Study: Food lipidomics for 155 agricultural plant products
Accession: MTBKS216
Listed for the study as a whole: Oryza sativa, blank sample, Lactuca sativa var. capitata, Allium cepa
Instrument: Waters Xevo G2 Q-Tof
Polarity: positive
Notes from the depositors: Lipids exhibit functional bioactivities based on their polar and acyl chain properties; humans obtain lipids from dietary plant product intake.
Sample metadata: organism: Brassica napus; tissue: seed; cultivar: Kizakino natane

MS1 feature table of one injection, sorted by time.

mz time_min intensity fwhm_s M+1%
977.9025 11.22 1.1e3 12 -
903.8125 11.22 4.2e2 6 -
420.3143 11.24 1.5e3 5 -
1105.0028 11.24 1.1e3 8 74
988.6302 11.24 6.2e2 6 -
187.1305 11.24 5.3e2 9 -
1119.0081 11.24 4.3e2 6 -
901.8272 11.24 4.2e2 4 -
207.1619 11.24 4.0e2 6 -
205.0860 11.24 3.3e2 13 -
900.7814 11.25 7.9e2 11 -
193.1450 11.26 7.9e2 5 -
822.7461 11.26 4.4e2 5 71
989.8008 11.27 1.8e3 7 -
1107.0026 11.27 6.6e2 3 -
517.2910 11.27 6.4e2 5 -
151.1010 11.27 5.2e2 7 -
293.1851 11.27 3.9e2 5 -
1017.9593 11.27 1.0e3 6 -
794.7163 11.27 4.8e2 7 -
1076.9667 11.27 3.3e2 9 -
950.8989 11.28 5.0e2 5 -
183.0995 11.28 3.5e2 4 -
1040.9650 11.30 1.5e3 3 -
1011.8569 11.30 7.9e2 11 -
102.0925 11.30 6.6e2 12 -
1062.9458 11.30 5.5e2 4 -
485.4368 11.30 4.4e2 6 -
444.4035 11.31 6.6e2 14 -
445.4050 11.31 6.6e2 5 -
477.3673 11.31 4.5e2 6 -
485.4250 11.31 3.4e2 4 -
768.6888 11.32 8.0e2 4 -
198.1592 11.32 6.7e2 6 -
903.7923 11.32 4.7e2 5 -
327.0753 11.32 3.7e2 10 -
393.2859 11.32 3.6e2 7 -
125.9312 11.32 3.5e2 4 -
995.8981 11.32 3.4e2 6 -
1042.9657 11.33 7.8e2 8 -
1018.9656 11.33 4.5e2 4 -
1057.0023 11.33 4.3e2 4 -
900.7987 11.34 7.0e2 6 -
444.4077 11.34 6.6e2 5 -
111.0902 11.34 6.6e2 4 -
450.3259 11.34 6.4e2 4 -
951.9157 11.34 4.7e2 5 -
327.0065 11.34 4.6e2 4 -
419.2449 11.34 4.0e2 8 -
251.1828 11.34 1.8e3 9 -
123.9324 11.35 3.8e2 15 -
428.3786 11.36 1.0e3 14 -
950.9174 11.36 5.8e2 6 76
433.3325 11.36 5.5e2 2 -
796.7282 11.36 4.6e2 7 -
838.7922 11.36 3.6e2 4 -
188.9589 11.37 1.7e3 19 -
902.8182 11.37 1.2e3 7 -
1057.9805 11.37 5.3e2 4 -
167.0307 11.37 4.9e2 5 -
422.3168 11.37 3.5e2 6 -
477.3811 11.38 8.2e2 5 -
837.7741 11.38 4.0e2 5 -
1055.9498 11.38 1.0e3 5 -
1002.9208 11.38 7.4e2 2 -
193.1465 11.38 7.4e2 3 -
519.2977 11.38 6.8e2 3 -
951.9131 11.38 5.8e2 1 -
810.7563 11.38 4.7e2 3 -
794.7384 11.38 3.4e2 2 -
171.1494 11.39 1.5e3 6 -
400.3448 11.39 6.8e2 4 -
371.3141 11.39 1.4e3 7 -
195.1222 11.39 1.3e3 4 -
151.0985 11.39 9.1e2 4 -
976.9002 11.39 6.6e2 3 -
393.2923 11.39 4.2e2 4 -
130.0505 11.39 4.1e2 8 -
199.1647 11.39 4.1e2 3 -
433.3227 11.40 5.4e2 4 -
1028.9580 11.40 5.2e2 2 -
822.7342 11.40 4.0e2 2 -
188.9562 11.40 1.8e3 2 -
1055.9668 11.40 1.4e3 8 78
279.1605 11.40 1.4e3 7 -
450.3300 11.40 8.5e2 2 -
822.7577 11.40 6.9e2 4 -
164.9572 11.40 6.9e2 4 -
485.4369 11.40 5.3e2 5 -
418.2425 11.41 7.6e2 5 -
874.7891 11.41 5.3e2 3 -
384.3528 11.42 4.5e2 3 -
416.3729 11.42 3.7e2 3 -
838.7917 11.42 3.5e2 4 -
1055.9920 11.42 7.9e2 6 -
338.3391 11.42 7.5e2 11 -
1019.8913 11.42 6.7e2 8 -
327.0731 11.42 6.0e2 1 -
836.7493 11.42 5.5e2 2 -
293.1755 11.42 4.9e2 6 -
417.2839 11.42 4.2e2 3 -
422.2897 11.42 3.6e2 5 -
167.0405 11.42 3.4e2 2 -
114.0916 11.43 7.6e2 9 -
428.3852 11.43 6.7e2 5 -
139.0447 11.43 6.7e2 4 -
182.1898 11.43 5.2e2 3 -
198.1590 11.43 4.8e2 2 -
188.9584 11.43 1.7e3 3 -
900.7907 11.43 6.2e2 4 -
195.1291 11.43 5.1e2 2 -
405.2647 11.43 4.8e2 2 -
463.3101 11.43 3.4e2 3 -
399.3631 11.43 5.5e2 2 -
849.7789 11.43 4.2e2 2 -
156.1124 11.44 6.8e2 6 -
823.7582 11.44 6.6e2 2 76
485.4128 11.44 6.5e2 2 -
1035.8772 11.44 3.4e2 2 -
977.9260 11.44 1.5e3 3 -
187.1290 11.44 6.6e2 3 -
1029.9621 11.44 6.6e2 3 -
898.7761 11.44 6.1e2 6 -
441.2915 11.44 5.6e2 2 -
864.7969 11.44 3.8e2 4 -
229.1962 11.44 3.6e2 6 -
836.7666 11.45 6.5e2 7 -
450.3501 11.45 5.7e2 3 -
848.7594 11.45 5.1e2 3 -
1019.9545 11.45 4.7e2 2 -
1017.9870 11.45 3.7e2 3 -
1017.9470 11.45 9.4e2 2 -
195.1169 11.45 7.9e2 2 -
876.7911 11.45 3.9e2 3 -
478.3764 11.46 4.6e2 2 -
796.7407 11.46 4.3e2 4 -
822.7805 11.46 3.5e2 4 -
820.7379 11.46 3.4e2 2 -
477.3712 11.46 6.5e2 3 -
327.0760 11.46 4.4e2 2 -
899.7827 11.46 3.9e2 4 -
902.8130 11.46 1.8e3 7 -
193.1438 11.46 1.0e3 4 -
951.9036 11.46 6.7e2 2 -
519.2943 11.46 6.2e2 3 -
1042.9846 11.46 4.4e2 1 -
139.0456 11.46 4.4e2 3 -
901.8097 11.46 4.3e2 4 -
862.7929 11.46 3.9e2 2 -
346.2813 11.47 4.8e2 3 -
433.3201 11.47 4.5e2 2 -
127.1112 11.47 4.4e2 8 -
904.8380 11.47 3.9e2 5 -
171.1312 11.47 6.4e2 3 -
393.2889 11.47 5.2e2 2 -
1018.9755 11.47 3.4e2 3 -
822.7540 11.48 5.4e2 6 -
850.7742 11.48 5.0e2 6 -
418.2403 11.48 4.4e2 4 -
1007.8813 11.48 4.0e2 2 -
852.7905 11.48 3.8e2 2 -
877.8077 11.48 3.5e2 6 67
171.1476 11.48 1.5e3 9 -
328.2657 11.48 8.0e2 1 -
504.3178 11.48 4.9e2 2 -
193.1507 11.48 4.7e2 2 -
280.1648 11.48 3.6e2 3 -
166.9615 11.48 3.3e2 2 -
416.3614 11.49 3.8e2 3 -
989.9144 11.49 8.3e2 2 -
171.1507 11.50 1.1e3 2 -
441.2974 11.50 7.4e2 1 -
876.7996 11.50 6.9e2 5 -
101.0602 11.50 5.6e2 4 -
125.9307 11.50 4.3e2 3 -
261.1519 11.50 3.5e2 2 -
427.3859 11.50 1.6e3 3 -
900.8010 11.50 1.0e3 4 -
1017.9590 11.50 7.9e2 2 -
111.0900 11.50 7.5e2 3 -
413.2663 11.50 6.7e2 3 -
519.3048 11.50 6.0e2 2 -
103.1163 11.50 6.9e2 2 -
421.3194 11.50 6.2e2 2 -
1005.9322 11.50 6.2e2 3 -
433.3252 11.50 4.3e2 3 -
199.1647 11.50 4.2e2 2 -
157.1342 11.50 3.9e2 3 -
449.3404 11.51 9.7e2 2 -
327.0091 11.51 8.6e2 1 -
1029.9420 11.51 7.9e2 1 -
422.3034 11.51 6.8e2 1 -
139.0396 11.51 6.7e2 1 -
485.4302 11.51 5.0e2 11 -
207.1658 11.51 4.2e2 2 -
195.1228 11.51 9.7e2 4 -
1044.9829 11.51 8.3e2 2 -
903.8076 11.51 6.7e2 2 39
898.7810 11.51 5.9e2 3 -
824.7682 11.51 5.7e2 5 -
267.1459 11.51 4.9e2 2 -
164.9563 11.51 4.0e2 4 -
182.1913 11.51 3.5e2 8 -
251.1853 11.52 1.8e3 7 -
142.1240 11.52 5.2e2 2 -
450.3396 11.52 5.2e2 1 -
1028.9658 11.52 7.9e2 8 -
444.4056 11.53 6.4e2 3 -
850.7865 11.53 5.9e2 2 -
810.7515 11.53 5.5e2 3 -
519.2869 11.53 5.5e2 2 44
111.1127 11.53 3.8e2 2 -
171.1024 11.53 3.5e2 1 -
1040.9402 11.53 6.5e2 2 -
346.2716 11.53 6.4e2 2 -
130.0494 11.53 6.2e2 2 -
835.7747 11.53 4.6e2 3 -
163.1331 11.53 4.4e2 1 -
229.1976 11.53 3.7e2 1 -
226.1810 11.53 5.3e2 2 -
1007.9133 11.53 5.0e2 3 -
421.3318 11.53 3.7e2 3 -
768.6948 11.53 3.5e2 3 -
477.3645 11.54 7.9e2 6 -
207.1561 11.54 7.5e2 4 -
1045.9717 11.54 3.3e2 3 -
1044.9501 11.54 9.6e2 2 -
237.1671 11.54 7.3e2 11 -
441.2994 11.54 5.1e2 2 -
166.9575 11.54 4.4e2 5 -
372.3174 11.54 3.9e2 2 -
823.7552 11.54 3.7e2 3 -
504.3123 11.55 7.8e2 2 -
384.3422 11.55 6.7e2 2 -
1005.9442 11.55 5.7e2 3 -
442.4036 11.55 4.6e2 1 -
1030.9583 11.55 3.6e2 2 -
428.3781 11.55 6.6e2 3 -
199.1699 11.55 5.5e2 5 -
850.7743 11.55 4.6e2 6 -
156.1130 11.56 6.4e2 7 -
899.7907 11.56 4.3e2 2 -
904.8162 11.56 3.5e2 3 -
1066.9825 11.56 3.4e2 3 -
228.1953 11.57 1.7e3 6 21
444.4001 11.57 8.9e2 2 -
1007.8947 11.57 7.2e2 3 -
477.3490 11.57 5.3e2 2 -
1042.9608 11.57 4.9e2 3 -
166.9518 11.57 4.7e2 2 -
838.7800 11.57 3.9e2 2 -
519.2814 11.57 7.0e2 2 -
485.4226 11.57 4.1e2 3 -
450.3643 11.57 3.9e2 4 -
327.0797 11.57 3.8e2 5 -
198.1582 11.57 5.0e2 7 -
517.2898 11.57 4.8e2 5 -
226.1834 11.57 4.7e2 3 -
1044.9677 11.57 4.1e2 3 -
820.7396 11.57 3.4e2 7 -
1040.9479 11.58 9.4e2 5 76
279.1625 11.58 8.6e2 2 -
441.2913 11.58 6.8e2 2 -
824.7693 11.58 4.0e2 2 78
477.3688 11.58 6.9e2 7 -
187.1295 11.58 3.7e2 4 -
267.1415 11.59 5.3e2 2 -
327.0711 11.59 3.5e2 2 -
421.3196 11.59 6.4e2 5 -
400.3416 11.59 5.3e2 2 -
782.7204 11.59 3.5e2 2 -
309.2269 11.60 1.1e3 7 -
902.8235 11.60 9.1e2 1 -
433.3272 11.60 6.0e2 6 -
293.1730 11.60 5.7e2 5 -
848.7652 11.60 3.3e2 5 -
822.7549 11.60 8.1e2 2 -
836.7525 11.60 4.0e2 4 -
237.1743 11.60 3.8e2 2 -
836.7720 11.60 4.9e2 4 -
808.7136 11.60 3.6e2 2 -
1004.9344 11.61 8.8e2 3 -
898.7803 11.61 5.9e2 2 -
794.7237 11.61 5.4e2 3 -
166.9588 11.61 5.2e2 4 -
111.0933 11.61 5.0e2 5 -
179.1309 11.61 3.4e2 3 -
293.1701 11.61 4.9e2 2 -
327.0825 11.61 3.8e2 4 -
251.1832 11.62 1.8e3 7 -
416.3763 11.62 5.3e2 3 -
237.1698 11.62 5.0e2 3 -
163.1322 11.62 3.7e2 4 -
876.8148 11.62 3.4e2 3 -
190.9590 11.63 1.8e3 5 -
902.8135 11.63 1.3e3 7 85
371.3179 11.63 9.1e2 3 -
226.1786 11.63 5.6e2 4 -
346.2790 11.63 4.6e2 4 -
119.0863 11.63 4.3e2 3 -
899.7823 11.63 4.3e2 1 -
171.1336 11.63 6.7e2 2 -
964.9244 11.63 6.3e2 3 45
122.1254 11.63 5.8e2 2 -
851.7873 11.63 4.7e2 6 -
810.7542 11.63 4.3e2 2 -
824.7681 11.63 4.2e2 3 -
310.2376 11.63 4.2e2 4 -
449.3383 11.64 1.2e3 6 -
195.1195 11.64 8.0e2 5 -
252.1888 11.64 4.3e2 5 -
808.7296 11.64 3.8e2 3 -
1055.9868 11.64 3.6e2 2 -
205.0838 11.64 3.6e2 2 -
401.2099 11.64 3.3e2 2 -
794.7053 11.64 5.7e2 2 -
198.1619 11.64 3.9e2 3 -
428.3785 11.65 1.0e3 5 -
338.3387 11.65 6.9e2 4 -
422.3200 11.65 5.1e2 2 -
309.2333 11.65 4.4e2 3 -
899.8030 11.65 3.9e2 2 -
393.2900 11.65 7.1e2 6 -
519.2931 11.65 6.7e2 2 -
418.2410 11.65 5.5e2 2 -
156.1163 11.65 4.0e2 3 -
187.1304 11.66 6.2e2 3 -
796.7532 11.66 5.0e2 3 -
237.1663 11.66 4.9e2 3 -
371.3138 11.66 1.1e3 4 -
898.7785 11.66 4.7e2 3 -
1028.9415 11.66 3.8e2 2 -
237.1839 11.66 3.7e2 2 -
156.1103 11.67 5.3e2 4 -
184.1431 11.67 3.8e2 3 -
413.2731 11.67 7.6e2 2 -
114.0937 11.67 6.9e2 1 -
400.3510 11.67 5.6e2 3 -
293.1968 11.67 5.5e2 5 -
139.0528 11.67 4.9e2 4 -
219.1747 11.67 4.6e2 3 -
117.0910 11.67 4.4e2 7 -
143.1089 11.68 3.9e2 2 -
416.3654 11.68 3.5e2 3 -
782.7272 11.68 3.3e2 4 -
167.0343 11.68 5.9e2 3 -
464.3707 11.68 4.0e2 2 -
309.2278 11.69 6.9e2 4 -
293.1846 11.69 6.6e2 2 -
111.0956 11.69 4.3e2 2 -
329.0014 11.69 3.6e2 2 -
863.7690 11.69 3.4e2 2 -
102.0925 11.69 5.2e2 2 -
822.7412 11.70 5.2e2 3 -
898.7646 11.70 4.9e2 4 -
413.2670 11.70 4.3e2 2 -
117.0935 11.70 4.2e2 4 -
158.1556 11.70 3.3e2 2 -
405.2576 11.70 5.1e2 4 -
1058.0128 11.70 4.1e2 3 -
796.7328 11.70 4.1e2 3 -
237.1715 11.71 6.1e2 2 -
901.8166 11.71 5.5e2 2 -
808.7231 11.71 5.4e2 2 -
441.2887 11.71 7.6e2 3 -
444.4025 11.72 9.2e2 8 -
130.0506 11.72 5.7e2 2 -
1028.9450 11.72 7.7e2 2 -
903.8270 11.72 5.6e2 2 -
899.7833 11.72 4.7e2 2 -
876.8058 11.72 4.4e2 3 -
848.7664 11.72 3.5e2 2 -
329.0061 11.72 3.4e2 2 -
1021.9084 11.72 7.4e2 2 36
782.7001 11.72 4.9e2 2 -
156.1359 11.72 4.6e2 4 -
119.0885 11.72 4.5e2 4 -
252.1831 11.72 4.0e2 2 -
139.1211 11.72 3.9e2 3 -
852.7812 11.72 3.8e2 4 -
450.3508 11.73 5.7e2 4 -
182.1892 11.73 4.9e2 2 -
449.3378 11.74 1.0e3 9 -
293.1913 11.74 8.7e2 2 -
230.2450 11.74 7.0e2 3 -
167.0382 11.74 5.6e2 3 -
157.1348 11.74 4.2e2 2 -
237.1663 11.74 3.6e2 5 -
328.2692 11.74 5.4e2 3 -
428.3715 11.74 4.4e2 1 -
519.2900 11.74 4.3e2 4 -
417.3020 11.74 4.3e2 2 -
808.7405 11.74 3.9e2 2 -
151.0952 11.75 8.3e2 3 -
127.1148 11.75 4.8e2 1 -
993.9462 11.75 4.7e2 3 -
327.0779 11.75 3.6e2 3 -
279.1607 11.75 1.3e3 5 -
195.1235 11.75 9.7e2 12 -
171.1356 11.75 7.7e2 1 -
